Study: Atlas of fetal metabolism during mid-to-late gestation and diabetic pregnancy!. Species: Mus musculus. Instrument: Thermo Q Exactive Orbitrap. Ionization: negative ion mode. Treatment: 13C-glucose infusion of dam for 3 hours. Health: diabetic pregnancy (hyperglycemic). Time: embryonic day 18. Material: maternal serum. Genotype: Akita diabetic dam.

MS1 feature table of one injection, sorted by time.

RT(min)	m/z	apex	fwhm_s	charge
4.63	237.090	9.8e4	26	-
4.63	230.113	8.4e4	32	-
4.63	270.100	6.6e4	26	-
4.63	131.044	5.7e4	31	-
4.63	258.920	5.5e4	139	-
4.63	151.005	5.1e4	19	-
4.63	169.016	5.0e4	19	-
4.63	150.015	4.4e4	25	-
4.63	242.102	3.7e4	118	-
4.63	393.070	3.2e4	32	-
4.63	291.039	3.1e4	32	-
4.63	216.055	2.8e4	16	-
4.63	256.027	2.4e4	19	-
4.68	306.056	2.8e5	28	-
4.68	130.103	1.6e5	12	-
4.68	130.071	1.3e5	22	-
4.68	308.072	8.7e4	26	-
4.68	231.097	6.6e4	32	-
4.68	200.103	6.2e4	38	-
4.68	144.974	5.8e4	63	-
4.68	411.125	5.5e4	32	-
4.68	130.094	3.4e4	29	-
4.68	286.139	3.1e4	31	-
4.68	334.043	2.6e4	16	-
4.68	289.139	2.2e4	28	-
4.73	217.081	3.0e5	32	1
4.73	236.051	1.8e5	19	-
4.73	181.035	1.2e5	29	-
4.73	130.081	9.5e4	16	-
4.73	220.091	8.1e4	32	-
4.73	256.066	5.1e4	19	-
4.73	130.092	4.0e4	16	-
4.73	182.973	3.4e4	31	-
4.79	280.077	9.2e4	19	-
4.79	300.119	7.3e4	28	-
4.79	200.051	7.1e4	13	-
4.79	124.982	6.2e4	16	-
4.79	176.055	5.6e4	34	-
4.79	251.031	5.3e4	19	-
4.79	259.067	5.3e4	16	-
4.79	213.011	5.1e4	22	-
4.79	101.979	4.8e4	16	-
4.79	267.082	3.8e4	25	-
4.79	294.093	3.6e4	19	-
4.79	236.978	3.3e4	16	-
4.79	244.031	2.7e4	19	-
4.79	234.024	2.5e4	19	-
4.79	190.006	2.4e4	16	-
4.79	349.135	1.9e4	19	-
4.84	89.046	1.4e5	31	-
4.84	310.095	1.0e5	35	1
4.84	179.066	8.2e4	25	-
4.84	328.098	5.2e4	13	-
4.84	123.987	4.8e4	22	-
4.84	373.090	4.4e4	22	-
4.84	339.925	3.8e4	18	-
4.84	444.197	3.7e4	25	-
4.84	298.076	3.7e4	22	-
4.84	134.081	2.6e4	18	-
4.84	185.117	2.4e4	25	-
4.84	162.076	1.8e4	25	-
4.84	190.143	1.8e4	16	-
4.89	273.075	2.3e5	25	-
4.89	156.011	2.2e5	28	-
4.89	201.112	1.7e5	41	-
4.89	112.022	7.7e4	31	-
4.89	157.015	6.9e4	28	-
4.89	341.118	4.4e4	22	-
4.89	253.077	3.9e4	15	-
4.89	233.020	3.7e4	15	-
4.89	153.029	3.0e4	22	-
4.89	251.998	3.0e4	13	-
4.89	158.018	3.0e4	22	-
4.89	283.132	2.8e4	22	-
4.94	190.081	1.3e5	25	-
4.94	182.896	9.4e4	25	-
4.94	188.035	5.4e4	18	-
4.94	183.031	4.3e4	12	-
4.94	207.024	4.2e4	18	-
4.94	241.107	4.2e4	37	-
4.94	131.008	4.0e4	22	-
4.94	100.039	3.8e4	73	-
4.94	100.051	3.5e4	28	-
4.94	242.050	3.4e4	25	-
4.94	147.994	3.3e4	12	-
4.94	184.892	3.0e4	47	-
4.94	169.060	2.5e4	31	-
4.94	94.954	2.3e4	15	-
4.94	148.036	2.2e4	15	-
4.94	189.086	2.0e4	15	-
4.99	126.018	3.5e5	21	1
4.99	235.952	2.2e5	31	-
4.99	204.980	9.0e4	24	-
4.99	278.123	9.0e4	31	1
4.99	266.062	8.4e4	18	-
4.99	267.072	8.1e4	31	-
4.99	209.040	7.1e4	18	-
4.99	269.040	6.4e4	18	-
4.99	225.075	6.2e4	28	-
4.99	272.049	3.6e4	18	-
